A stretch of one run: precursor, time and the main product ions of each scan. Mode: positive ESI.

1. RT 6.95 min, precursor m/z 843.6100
843.6121: 100%
305.1487: 39%
783.5772: 26%
761.6003: 7%
649.4822: 5%
277.1536: 5%
194.9895: 3%

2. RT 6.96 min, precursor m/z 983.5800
915.6018: 100%
645.3463: 36%
673.3826: 12%
836.4212: 9%
405.1353: 8%
732.0049: 7%
337.0220: 7%
460.0628: 7%
346.3816: 7%

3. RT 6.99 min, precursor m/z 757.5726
757.5722: 100%
515.3831: 12%
645.4451: 10%
431.2513: 9%
432.2348: 5%
195.0030: 5%
319.1253: 3%
358.2367: 2%
403.2610: 2%
376.2477: 2%

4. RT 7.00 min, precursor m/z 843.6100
843.6117: 100%
305.1483: 24%
783.5834: 16%
277.1547: 7%
731.5117: 5%
795.2957: 4%
375.9310: 3%
295.2556: 3%
115.9304: 3%

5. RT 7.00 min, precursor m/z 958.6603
958.6573: 100%
342.1706: 24%
314.1735: 23%
406.1884: 12%
296.1637: 11%
898.6257: 10%
388.1755: 9%
817.3329: 6%
560.1314: 6%
264.9917: 5%

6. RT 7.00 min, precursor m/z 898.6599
323.1123: 100%
305.1015: 46%
259.0965: 27%
287.0903: 12%
379.1764: 9%
374.1989: 8%
231.1024: 7%
212.0292: 7%
241.0855: 7%
869.3102: 6%

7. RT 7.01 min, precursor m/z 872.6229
872.6224: 100%
812.6022: 16%
700.4771: 11%
362.1603: 9%
316.1549: 7%
288.1585: 7%
270.1483: 6%
588.3519: 5%
760.4984: 4%
380.1705: 4%

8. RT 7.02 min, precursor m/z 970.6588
970.6592: 100%
308.1643: 23%
326.1764: 21%
354.1706: 18%
336.1600: 13%
418.1849: 11%
910.6306: 10%
372.1828: 9%
738.4921: 9%
400.1785: 9%

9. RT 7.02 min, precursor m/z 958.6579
958.6611: 100%
342.1709: 26%
754.4775: 10%
406.1881: 10%
314.1751: 7%
363.2196: 7%
898.6438: 7%
746.8256: 7%
360.1835: 6%

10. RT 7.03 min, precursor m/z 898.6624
323.1127: 100%
305.1014: 32%
287.0911: 22%
259.0965: 21%
277.1064: 19%
379.1733: 15%
213.0916: 14%
241.0864: 10%
295.1203: 6%
231.1017: 6%

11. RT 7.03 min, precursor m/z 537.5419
282.2788: 100%
281.2946: 28%
299.3049: 20%

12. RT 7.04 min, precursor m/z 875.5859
875.5862: 100%
323.1126: 34%
259.0964: 27%
305.1014: 21%
287.0912: 18%
277.1068: 15%
241.0857: 14%
815.5656: 14%
213.0910: 13%
231.1019: 12%

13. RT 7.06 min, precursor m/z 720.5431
720.5430: 100%
278.1384: 49%
324.1457: 22%
608.4122: 19%
234.1488: 18%
260.1280: 10%
496.2933: 9%
232.1342: 5%
452.3034: 4%
436.2721: 4%

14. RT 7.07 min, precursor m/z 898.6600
323.1128: 100%
259.0967: 22%
305.1027: 21%
277.1069: 19%
379.1762: 19%
287.0911: 18%
241.0863: 8%
397.1844: 7%
231.1016: 5%
808.4091: 5%

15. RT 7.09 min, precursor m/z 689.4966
689.4969: 100%
577.3723: 22%
465.2454: 11%
353.1200: 3%

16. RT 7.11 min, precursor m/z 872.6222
872.6221: 100%
812.6053: 12%
316.1534: 10%
700.4781: 8%
288.1599: 6%
270.1491: 6%
362.1612: 6%
290.1762: 5%
242.1544: 5%
588.3522: 5%

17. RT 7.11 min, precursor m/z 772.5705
772.5704: 100%
391.2825: 75%
519.3676: 17%
335.2205: 12%
207.1358: 6%
279.1571: 6%

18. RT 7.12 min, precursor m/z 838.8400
226.9518: 100%
158.9644: 57%
362.9258: 27%
90.9767: 25%
430.9152: 23%

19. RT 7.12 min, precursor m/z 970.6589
970.6584: 100%
308.1635: 20%
326.1761: 20%
354.1695: 19%
400.1765: 15%
372.1799: 14%
418.1857: 13%
336.1588: 13%
344.1879: 12%
910.6351: 12%

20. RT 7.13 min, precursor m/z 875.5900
875.5845: 100%
323.1130: 54%
259.0964: 50%
305.1027: 36%
277.1075: 35%
287.0916: 24%
231.1020: 21%
213.0912: 18%
245.0808: 16%
241.0862: 15%

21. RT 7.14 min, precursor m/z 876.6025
876.6056: 100%
323.1123: 22%
282.0967: 16%
259.0964: 14%
305.1018: 14%
277.1068: 13%
236.0919: 13%
264.0857: 12%
338.1611: 10%
221.0821: 10%

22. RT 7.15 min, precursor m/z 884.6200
884.6216: 100%
374.1622: 14%
328.1544: 11%
824.5987: 9%
282.1497: 9%
284.1632: 4%
302.1737: 4%
392.1701: 3%
310.1427: 3%
622.2460: 3%

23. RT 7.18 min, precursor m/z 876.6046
876.6072: 100%
323.1124: 24%
259.0963: 23%
282.0959: 18%
236.0919: 15%
264.0871: 13%
277.1068: 12%
305.1015: 12%
245.0823: 12%
324.1163: 12%

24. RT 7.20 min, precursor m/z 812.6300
297.0965: 100%
279.0860: 46%
353.1598: 29%
235.0972: 20%
207.1017: 18%
189.0914: 12%
261.0749: 11%
233.0810: 10%
217.0864: 9%
161.0962: 5%

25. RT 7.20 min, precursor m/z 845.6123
845.6124: 100%
279.0865: 19%
297.0966: 16%
207.1019: 12%
673.4658: 12%
235.0965: 11%
785.5920: 11%
189.0914: 10%
217.0859: 8%
233.0819: 5%

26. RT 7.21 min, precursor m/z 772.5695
772.5716: 100%
335.2191: 54%
519.3665: 15%
547.4835: 5%
732.9062: 4%
226.9509: 4%
615.4023: 4%
391.2795: 4%
135.9263: 4%
487.2622: 4%

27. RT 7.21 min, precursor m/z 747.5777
747.5752: 100%
635.4461: 14%
195.0029: 11%
523.3231: 6%
411.1972: 2%
127.0319: 1%
79.9795: 1%

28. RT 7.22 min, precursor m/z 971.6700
971.6752: 100%
911.6623: 37%
198.9739: 12%
377.1730: 12%
355.1757: 10%
400.1794: 9%
354.1721: 9%
941.9990: 9%
767.4785: 8%
484.9109: 7%

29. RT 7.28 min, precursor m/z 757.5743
757.5715: 100%
431.2520: 14%
515.3823: 13%
195.0033: 10%
645.4453: 10%
432.2368: 9%
319.1285: 4%
358.2340: 3%
376.2476: 2%
320.1113: 2%

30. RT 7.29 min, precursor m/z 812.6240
297.0965: 100%
279.0860: 71%
233.0808: 28%
261.0757: 27%
353.1595: 27%
251.0919: 19%
207.1017: 16%
189.0909: 13%
235.0968: 10%
217.0858: 9%

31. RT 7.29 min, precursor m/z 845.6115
845.6117: 100%
279.0856: 17%
297.0963: 14%
207.1021: 10%
785.5885: 10%
189.0915: 8%
673.4654: 6%
233.0803: 6%
187.0756: 5%
261.0758: 5%

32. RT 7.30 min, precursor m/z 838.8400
226.9517: 100%
158.9641: 39%
362.9271: 25%
90.9766: 25%
430.9147: 21%
294.9379: 4%

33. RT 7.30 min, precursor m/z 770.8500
226.9518: 100%
158.9642: 48%
90.9766: 29%
362.9270: 23%
430.9147: 10%

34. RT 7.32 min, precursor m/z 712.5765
239.0552: 100%
149.0598: 46%
221.0449: 30%
295.1175: 27%
407.2397: 9%
164.0078: 9%
422.9629: 8%
294.3528: 7%
303.1140: 7%
84.9060: 6%

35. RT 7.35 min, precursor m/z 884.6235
884.6239: 100%
824.5945: 16%
374.1593: 13%
300.1595: 11%
600.3513: 10%
328.1555: 10%
284.1635: 6%
256.1703: 6%
712.4796: 6%
282.1480: 6%

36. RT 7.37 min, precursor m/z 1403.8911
219.1745: 100%
203.1431: 14%
1005.3409: 5%
777.5441: 5%
243.0147: 4%
352.4060: 4%
425.1301: 4%
326.8747: 4%
227.0527: 4%

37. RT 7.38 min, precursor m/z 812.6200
279.0862: 100%
297.0966: 80%
353.1606: 26%
409.2216: 19%
233.0809: 18%
261.0757: 17%
251.0922: 16%
207.1010: 7%
235.0957: 6%
205.0874: 5%

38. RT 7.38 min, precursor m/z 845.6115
845.6113: 100%
279.0858: 64%
297.0968: 39%
233.0811: 35%
261.0757: 32%
251.0911: 28%
205.0868: 17%
187.0759: 11%
785.5898: 9%
215.0708: 9%

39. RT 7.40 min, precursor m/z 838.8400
226.9519: 100%
158.9645: 37%
90.9768: 27%
362.9262: 23%
430.9136: 20%

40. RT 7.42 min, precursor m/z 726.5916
253.0707: 100%
181.0496: 68%
209.0813: 39%
163.0759: 30%
309.1323: 30%
327.1436: 24%
235.0598: 17%
207.0652: 17%
271.0816: 13%
181.0859: 11%

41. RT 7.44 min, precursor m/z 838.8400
226.9519: 100%
158.9644: 49%
90.9769: 33%
362.9268: 22%
430.9142: 17%

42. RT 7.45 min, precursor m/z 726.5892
253.0708: 100%
181.0498: 48%
309.1331: 25%
209.0812: 24%
163.0756: 22%
327.1435: 16%
235.0604: 16%
207.0652: 13%
271.0814: 12%
181.0855: 9%

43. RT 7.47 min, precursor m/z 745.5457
195.0032: 100%
633.4335: 17%
521.3096: 12%
95.0857: 9%
409.1851: 4%
551.5009: 4%

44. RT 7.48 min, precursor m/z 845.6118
845.6125: 100%
279.0870: 33%
297.0968: 26%
233.0813: 14%
251.0919: 11%
261.0739: 11%
205.0864: 5%
673.4617: 4%
785.5988: 3%
187.0757: 3%

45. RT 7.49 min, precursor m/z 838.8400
226.9520: 100%
158.9644: 49%
90.9768: 26%
362.9272: 22%
430.9147: 16%

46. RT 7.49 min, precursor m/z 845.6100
845.6107: 100%
297.0968: 45%
279.0863: 39%
233.0822: 29%
261.0764: 21%
251.0918: 16%
205.0864: 8%
783.6321: 5%
330.1804: 5%
187.0752: 4%

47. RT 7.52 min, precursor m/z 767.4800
198.9747: 100%
767.4797: 66%
216.9866: 11%

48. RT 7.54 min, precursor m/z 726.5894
253.0709: 100%
685.4373: 87%
181.0499: 57%
209.0812: 30%
163.0756: 23%
309.1329: 17%
235.0610: 17%
207.0656: 14%
271.0814: 12%
327.1438: 11%

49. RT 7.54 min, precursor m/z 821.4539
198.9745: 100%
753.4647: 92%
348.1430: 11%
176.9924: 5%
612.0590: 4%
713.9533: 4%
258.1482: 4%

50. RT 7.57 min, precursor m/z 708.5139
495.2666: 100%
607.3925: 52%
439.2041: 50%
551.3294: 50%
663.4545: 34%
383.1410: 28%
327.0784: 10%

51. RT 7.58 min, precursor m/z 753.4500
198.9745: 100%
753.4591: 43%
685.4382: 15%
483.2916: 9%
511.3244: 5%
176.9928: 4%
216.9853: 4%

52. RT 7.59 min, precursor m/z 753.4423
198.9745: 100%
685.4385: 25%
483.2946: 14%
216.9856: 8%
176.9931: 8%
511.3250: 6%
299.2588: 4%

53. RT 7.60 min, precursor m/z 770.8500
226.9520: 100%
158.9642: 47%
90.9768: 31%
362.9276: 23%
430.9135: 11%
294.9391: 7%
226.9295: 4%

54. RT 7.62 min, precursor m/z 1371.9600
495.2658: 100%
439.2034: 88%
664.4604: 67%
663.4526: 59%
496.2691: 58%
607.3895: 38%
383.1396: 34%
551.3263: 34%
440.2068: 33%
608.3978: 30%

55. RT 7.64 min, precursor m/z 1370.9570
495.2662: 100%
663.4551: 57%
439.2037: 52%
551.3278: 39%
607.3925: 38%
383.1417: 21%

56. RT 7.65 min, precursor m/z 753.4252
198.9743: 100%
685.4363: 59%
483.2924: 8%
176.9925: 7%
216.9852: 6%
511.3243: 5%

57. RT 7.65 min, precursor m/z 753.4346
198.9744: 100%
685.4360: 36%
216.9849: 6%
176.9921: 5%

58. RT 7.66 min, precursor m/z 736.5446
167.9799: 100%
401.2069: 44%
124.9377: 42%
185.9908: 25%
520.4354: 24%
466.2311: 22%
315.2271: 20%
423.1887: 20%
451.2216: 15%
176.9924: 15%

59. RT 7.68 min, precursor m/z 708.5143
495.2662: 100%
607.3920: 67%
551.3289: 59%
663.4543: 50%
439.2036: 48%
383.1410: 27%
327.0776: 10%

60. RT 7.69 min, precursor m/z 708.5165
495.2660: 100%
607.3917: 61%
551.3286: 56%
439.2036: 51%
663.4545: 42%
383.1413: 26%
167.9799: 21%
327.0773: 13%
401.2069: 10%
124.9377: 9%

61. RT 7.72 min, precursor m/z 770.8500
226.9519: 100%
158.9642: 43%
362.9276: 28%
90.9766: 27%
430.9134: 13%

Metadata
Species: Bacillus subtilis
Mass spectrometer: Q Exactive
Study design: Bacillus subtilis ALBA01 was compared before (pre-ST) and after (post-ST) coculture with the soil fungus Setophoma terrestris, along with a B. subtilis 3610 wild type and a surfactin (srfAA) knockout. Cells and cell-free supernatants were profiled by LC-MS/MS to find metabolite differences, notably lipopeptides.
Run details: medium: LB
Study: Bacilus subtilis fungus interaction II
